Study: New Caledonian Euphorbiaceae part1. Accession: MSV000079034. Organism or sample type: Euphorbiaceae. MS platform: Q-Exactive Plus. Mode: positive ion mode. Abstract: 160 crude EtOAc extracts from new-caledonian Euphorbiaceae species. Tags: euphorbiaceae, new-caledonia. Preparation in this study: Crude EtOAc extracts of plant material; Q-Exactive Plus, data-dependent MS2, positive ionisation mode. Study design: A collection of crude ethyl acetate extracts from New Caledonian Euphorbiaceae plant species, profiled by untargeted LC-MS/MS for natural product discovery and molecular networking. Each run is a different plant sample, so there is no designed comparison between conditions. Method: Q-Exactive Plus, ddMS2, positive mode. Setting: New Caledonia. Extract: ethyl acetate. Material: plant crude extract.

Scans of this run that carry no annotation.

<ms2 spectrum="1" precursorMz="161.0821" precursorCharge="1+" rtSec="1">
<m_z>54.0345 67.0295 68.0500 69.0453 79.0297 92.0498 93.0452 95.0606 96.0446 111.0546 119.0602 120.0558 121.0635 134.0713 161.0823</m_z>
<i>9 5 46 5 10 9 66 12 26 7 11 86 24 20 100</i>
</ms2>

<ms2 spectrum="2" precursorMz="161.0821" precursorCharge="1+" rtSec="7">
<m_z>54.0345 67.0297 68.0501 69.0452 79.0294 93.0452 94.0529 95.0609 96.0447 111.0555 119.0606 120.0557 121.0637 134.0710 161.0821</m_z>
<i>8 6 36 6 9 60 6 10 21 4 10 95 23 11 100</i>
</ms2>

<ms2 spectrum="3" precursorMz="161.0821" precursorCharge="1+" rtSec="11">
<m_z>54.0345 67.0295 68.0499 69.0452 76.0676 79.0293 92.0497 93.0452 95.0607 96.0446 119.0600 120.0558 121.0636 134.0710 161.0822</m_z>
<i>8 7 25 10 5 8 8 76 12 21 9 72 29 23 100</i>
</ms2>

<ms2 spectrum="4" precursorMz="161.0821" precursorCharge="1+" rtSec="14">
<m_z>54.0345 67.0293 68.0501 79.0295 92.0498 93.0451 95.0606 96.0445 111.0553 119.0605 120.0558 121.0636 125.9200 134.0712 161.0824</m_z>
<i>8 6 39 9 9 68 21 28 5 26 96 36 4 11 100</i>
</ms2>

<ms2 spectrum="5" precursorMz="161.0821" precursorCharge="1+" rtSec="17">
<m_z>54.0347 62.0009 67.0296 68.0501 79.0296 86.8887 92.0498 93.0451 95.0609 96.0448 111.0559 119.0605 120.0559 121.0638 134.0717 136.0498 161.0824</m_z>
<i>7 4 7 34 7 4 7 58 10 21 8 18 74 21 17 7 100</i>
</ms2>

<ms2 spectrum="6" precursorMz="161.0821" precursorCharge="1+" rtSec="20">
<m_z>54.0345 67.0296 68.0501 69.0454 79.0293 82.0293 92.0500 93.0450 94.0400 95.0607 96.0448 96.0768 111.0556 119.0606 120.0556 121.0642 134.0714 161.0822</m_z>
<i>8 5 39 4 7 4 5 77 4 22 27 4 6 18 88 29 24 100</i>
</ms2>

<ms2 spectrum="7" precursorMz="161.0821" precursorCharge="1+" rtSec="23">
<m_z>51.9721 54.0345 67.0297 68.0501 69.0452 79.0295 80.0500 93.0450 95.0607 96.0447 107.0610 111.0553 119.0606 120.0556 121.0636 134.0714 161.0820</m_z>
<i>4 6 4 31 6 8 3 72 21 16 3 6 22 89 24 19 100</i>
</ms2>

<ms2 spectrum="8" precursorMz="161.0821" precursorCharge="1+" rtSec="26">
<m_z>54.0345 68.0500 79.0296 92.0497 93.0451 95.0606 96.0448 119.0604 120.0559 121.0636 134.0716 136.0355 147.8784 161.0821</m_z>
<i>7 34 7 7 60 12 21 9 100 29 21 5 5 98</i>
</ms2>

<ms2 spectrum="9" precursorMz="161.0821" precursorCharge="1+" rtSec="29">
<m_z>54.0345 63.9864 63.9894 63.9921 68.0501 69.0454 79.0294 93.0451 94.0530 95.0607 96.0447 107.0609 111.0551 119.0607 120.0559 121.0636 134.0715 161.0822</m_z>
<i>7 19 21 11 39 5 8 61 6 16 23 5 5 21 85 26 16 100</i>
</ms2>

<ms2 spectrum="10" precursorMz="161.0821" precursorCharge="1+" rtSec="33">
<m_z>54.0345 66.0342 68.0500 69.0453 79.0295 81.0817 92.0497 93.0452 94.0057 95.0606 96.0446 108.0556 111.0554 119.0605 120.0559 121.0634 134.0711 161.0822</m_z>
<i>10 7 35 7 11 5 7 62 5 10 25 7 8 24 90 25 27 100</i>
</ms2>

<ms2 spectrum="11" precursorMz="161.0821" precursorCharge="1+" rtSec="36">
<m_z>54.0345 67.0297 68.0501 69.0454 79.0296 92.0500 93.0451 95.0606 96.0446 107.0607 110.0609 111.0556 119.0605 120.0558 121.0640 134.0713 136.0506 161.0822</m_z>
<i>12 7 28 4 13 6 61 14 20 3 4 5 15 75 22 12 4 100</i>
</ms2>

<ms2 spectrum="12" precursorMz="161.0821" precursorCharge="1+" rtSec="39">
<m_z>54.0344 67.0297 68.0501 69.0452 79.0294 92.0499 93.0450 94.0408 95.0607 96.0446 108.0558 119.0604 120.0559 121.0633 134.0714 161.0822</m_z>
<i>11 6 39 10 10 9 78 5 7 22 6 24 90 27 10 100</i>
</ms2>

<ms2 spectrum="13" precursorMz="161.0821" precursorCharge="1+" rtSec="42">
<m_z>54.0345 66.0345 67.0296 68.0501 69.0453 79.0295 92.0498 93.0451 95.0608 96.0447 107.0606 108.0555 119.0603 120.0558 121.0639 134.0711 146.0596 161.0822</m_z>
<i>9 4 7 40 5 8 7 65 18 23 5 6 19 89 30 23 4 100</i>
</ms2>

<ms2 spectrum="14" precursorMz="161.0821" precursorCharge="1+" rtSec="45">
<m_z>54.0344 68.0501 79.0295 92.0494 93.0451 95.0608 96.0447 107.0604 108.0557 111.0552 119.0603 120.0557 121.0635 134.0715 134.9082 137.8172 161.0823</m_z>
<i>6 34 7 6 64 24 29 6 5 5 8 81 25 17 4 4 100</i>
</ms2>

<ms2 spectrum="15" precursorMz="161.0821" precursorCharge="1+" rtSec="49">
<m_z>54.0343 67.0294 68.0498 69.0451 79.0292 92.0495 93.0447 95.0603 96.0444 107.0602 108.0553 111.0552 119.0600 120.0553 121.0633 134.0707 135.0658 161.0814</m_z>
<i>10 7 29 6 20 7 51 14 17 7 5 5 15 72 47 21 5 100</i>
</ms2>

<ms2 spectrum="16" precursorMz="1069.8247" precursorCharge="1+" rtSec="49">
<m_z>81.0689 95.0844 109.1009 365.2646 477.3530 671.5190 672.5229 683.5561 689.5295 690.5329 699.5505 727.5449 728.5480 729.5587 857.6422 939.7209 940.7224 1069.8208</m_z>
<i>2 2 1 8 3 14 3 3 8 2 2 74 17 1 2 3 1 100</i>
</ms2>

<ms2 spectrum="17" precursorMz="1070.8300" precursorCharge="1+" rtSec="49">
<m_z>81.0689 95.0843 365.2644 366.2677 477.3531 671.5191 672.5226 683.5555 684.5592 689.5296 690.5328 699.5498 727.5450 728.5483 729.5531 939.7202 940.7239 1070.8239</m_z>
<i>2 3 10 2 3 16 9 3 2 9 5 3 73 52 8 2 2 100</i>
</ms2>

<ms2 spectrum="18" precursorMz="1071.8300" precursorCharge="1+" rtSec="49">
<m_z>95.0847 365.2662 366.2698 478.3583 671.5220 672.5254 673.5283 684.5624 689.5336 690.5355 691.5388 700.5558 727.5481 728.5516 729.5549 730.5603 940.7310 1071.8319</m_z>
<i>3 8 5 3 9 17 5 3 5 10 3 3 35 88 34 5 3 100</i>
</ms2>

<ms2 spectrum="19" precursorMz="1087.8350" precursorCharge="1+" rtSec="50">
<m_z>81.0703 83.0853 85.1015 93.0703 95.0859 99.0801 109.1014 113.0965 307.2631 365.2661 366.2688 405.2975 439.3022 615.4606 745.5585 746.5616 957.7388 1087.8352</m_z>
<i>5 1 1 2 5 1 2 2 1 40 3 6 1 4 100 24 2 26</i>
</ms2>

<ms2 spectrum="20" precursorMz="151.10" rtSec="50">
<m_z>61.0113 62.0191 69.9345 70.9423 70.9585 72.9376 87.9067 90.9480 102.9302 105.9172 108.0166 109.0151 117.9171 120.9405 128.9710 135.9275 138.9509 146.9816</m_z>
<i>100 3 7 4 2 19 2 7 8 7 2 8 4 38 10 21 18 15</i>
</ms2>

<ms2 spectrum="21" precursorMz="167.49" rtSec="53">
<m_z>61.0113 62.0191 62.9906 71.9299 72.9376 78.0139 79.0217 90.9481 114.9863 115.9840 116.9094 123.9916 124.9895 134.9198 134.9560 150.9509 152.9302 157.0109</m_z>
<i>23 8 18 11 10 33 61 17 11 9 16 8 7 100 12 19 35 26</i>
</ms2>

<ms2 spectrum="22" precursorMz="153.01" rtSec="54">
<m_z>61.0113 63.0071 71.9299 72.9376 79.0217 90.9481 101.0136 109.0110 111.9687 114.0029 118.0163 122.9420 123.0083 130.9664 137.9286 141.0159 148.9769 150.9510</m_z>
<i>25 22 13 15 54 10 34 57 15 9 12 18 100 11 10 14 16 13</i>
</ms2>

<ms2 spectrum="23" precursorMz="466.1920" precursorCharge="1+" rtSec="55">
<m_z>57.0341 64.9290 71.0497 72.0530 73.0290 75.0445 83.0496 85.0289 86.0323 99.0449 109.0285 111.0444 129.0545 141.0541 147.0650 153.0543 165.0541 304.1003</m_z>
<i>6 6 76 2 2 4 7 100 1 1 6 1 26 7 7 1 2 2</i>
</ms2>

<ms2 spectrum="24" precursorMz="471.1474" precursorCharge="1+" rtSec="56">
<m_z>65.8981 162.0291 169.0471 325.0882 331.1000 339.2849 339.3259 367.1859 471.1469</m_z>
<i>5 2 2 12 7 1 1 1 100</i>
</ms2>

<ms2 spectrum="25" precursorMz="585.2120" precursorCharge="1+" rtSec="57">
<m_z>60.7510 63.8662 63.8697 94.0380 96.7746 106.3388 116.2793 143.3342 304.1004 374.0214</m_z>
<i>5 88 13 5 18 5 5 6 100 6</i>
</ms2>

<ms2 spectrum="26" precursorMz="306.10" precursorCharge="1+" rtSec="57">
<m_z>62.0194 81.0316 82.0351 85.0288 143.9916 185.0424 186.0455 187.0461 208.7634 228.9286 243.0841 244.0873 245.0660 245.0870 246.0667 246.9397 247.0679</m_z>
<i>5 8 5 6 4 54 54 8 5 12 10 100 5 36 28 19 7</i>
</ms2>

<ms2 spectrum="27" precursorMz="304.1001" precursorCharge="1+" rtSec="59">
<m_z>62.0191 64.8920 64.8958 143.9532 145.0464 185.0422 230.8688 243.0838 245.0638 290.0391 304.1004</m_z>
<i>5 6 9 2 2 12 2 17 3 4 100</i>
</ms2>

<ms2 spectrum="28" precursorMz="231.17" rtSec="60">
<m_z>55.0549 64.0233 69.0703 83.0495 85.9801 96.0811 101.0600 114.0915 115.0949 131.1179 148.9698 167.0702 213.1596 214.1437 231.1712</m_z>
<i>5 2 1 2 27 2 4 100 5 20 2 3 12 5 1</i>
</ms2>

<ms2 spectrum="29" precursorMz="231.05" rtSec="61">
<m_z>55.0549 59.0497 61.0112 69.0702 72.0813 73.0653 83.0496 85.9801 96.0810 101.0600 114.0915 115.0949 131.1178 148.9703 213.1596 214.1438 231.0481</m_z>
<i>4 1 1 1 1 1 2 16 2 4 100 4 21 1 12 5 3</i>
</ms2>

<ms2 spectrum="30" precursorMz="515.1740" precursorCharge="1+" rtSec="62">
<m_z>58.0371 89.1058 206.0550 207.0625 269.2353 328.0294 331.1010 333.6647 369.1155 383.9208 427.1656 458.1898 515.1743</m_z>
<i>5 5 34 24 5 5 62 6 31 6 5 6 100</i>
</ms2>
